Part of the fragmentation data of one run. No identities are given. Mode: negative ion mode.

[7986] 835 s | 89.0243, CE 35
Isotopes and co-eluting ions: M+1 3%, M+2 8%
idx|mz|intensity (%)
1|89.024|100.0
2|89.027|18.1
3|61.067|17.3
4|63.928|17.2
5|55.012|17.1

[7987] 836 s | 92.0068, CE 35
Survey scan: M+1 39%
idx|mz|intensity (%)
1|64.020|100.0
2|73.303|89.4
3|60.816|81.9
4|79.704|77.6
5|51.059|69.1

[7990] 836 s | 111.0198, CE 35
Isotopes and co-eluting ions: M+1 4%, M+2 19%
idx|mz|intensity (%)
1|111.019|100.0
2|53.976|97.5
3|58.898|92.3
4|94.117|88.7
5|109.026|84.2

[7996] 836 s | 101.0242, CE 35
idx|mz|intensity (%)
1|52.347|100.0
2|56.258|82.9
3|56.338|73.8

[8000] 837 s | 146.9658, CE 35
idx|mz|intensity (%)
1|61.988|100.0

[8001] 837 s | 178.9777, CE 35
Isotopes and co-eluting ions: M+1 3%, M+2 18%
idx|mz|intensity (%)
1|90.998|100.0
2|134.988|97.9
3|178.977|11.2
4|110.861|4.0

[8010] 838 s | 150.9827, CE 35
idx|mz|intensity (%)
1|63.003|100.0
2|106.993|92.9
3|51.726|38.1
4|119.493|35.1
5|59.352|34.9
6|84.721|34.8
7|56.446|34.6
8|146.253|34.4
9|117.188|34.2
10|61.821|34.1
11|94.226|33.1
12|70.225|32.5
13|99.927|31.5

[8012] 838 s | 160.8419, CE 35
idx|mz|intensity (%)
1|160.841|100.0
2|61.653|27.7
3|104.658|25.3
4|62.247|25.0
5|70.988|24.7
6|100.153|24.6
7|50.189|24.6
8|140.273|24.4
9|104.696|23.2
10|62.235|22.9

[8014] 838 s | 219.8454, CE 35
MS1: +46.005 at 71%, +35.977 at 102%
idx|mz|intensity (%)
1|103.032|100.0
2|99.945|94.6
3|75.047|84.5
4|186.960|83.4
5|53.941|81.1

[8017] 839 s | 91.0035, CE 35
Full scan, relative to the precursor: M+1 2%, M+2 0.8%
idx|mz|intensity (%)
1|76.270|100.0
2|58.802|99.3
3|53.734|98.4
4|65.016|97.9
5|82.427|97.0
6|70.755|90.4

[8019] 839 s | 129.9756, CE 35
idx|mz|intensity (%)
1|61.988|100.0
2|71.893|1.6
3|61.079|1.6
4|87.165|1.5
5|62.319|1.5
6|88.504|1.5
7|89.191|1.4
8|57.597|1.3
9|122.201|1.3
10|59.218|1.2
11|58.310|1.2

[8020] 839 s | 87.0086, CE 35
idx|mz|intensity (%)
1|62.737|100.0
2|73.244|84.5
3|61.029|83.6
4|63.782|82.3
5|53.762|82.1

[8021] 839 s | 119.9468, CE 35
idx|mz|intensity (%)
1|61.988|100.0
2|76.935|10.9
3|67.011|10.2
4|93.042|9.1
5|96.875|9.0
6|77.106|8.5

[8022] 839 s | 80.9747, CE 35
idx|mz|intensity (%)
1|64.628|100.0
2|74.048|92.5
3|54.301|86.6
4|57.806|79.8
5|58.125|79.1
6|60.603|76.5

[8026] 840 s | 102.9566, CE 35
idx|mz|intensity (%)
1|78.703|100.0
2|69.235|87.1
3|63.375|83.7
4|68.127|83.4
5|88.294|80.6
6|60.328|76.6

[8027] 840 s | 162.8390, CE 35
idx|mz|intensity (%)
1|162.839|100.0
2|67.189|33.3
3|65.728|32.9
4|54.818|32.8
5|58.723|31.9

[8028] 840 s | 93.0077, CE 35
idx|mz|intensity (%)
1|60.552|100.0
2|80.013|84.8
3|78.237|84.6
4|61.284|80.0
5|50.835|74.6
6|75.968|72.5
7|61.778|70.7
8|62.005|67.6

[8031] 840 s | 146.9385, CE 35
idx|mz|intensity (%)
1|61.988|100.0

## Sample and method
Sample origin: Vibrio cholerae
Mass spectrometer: Thermo Fusion Orbitrap
Method: rp neg
Strain: N16961 background
Material: bacterial cells
This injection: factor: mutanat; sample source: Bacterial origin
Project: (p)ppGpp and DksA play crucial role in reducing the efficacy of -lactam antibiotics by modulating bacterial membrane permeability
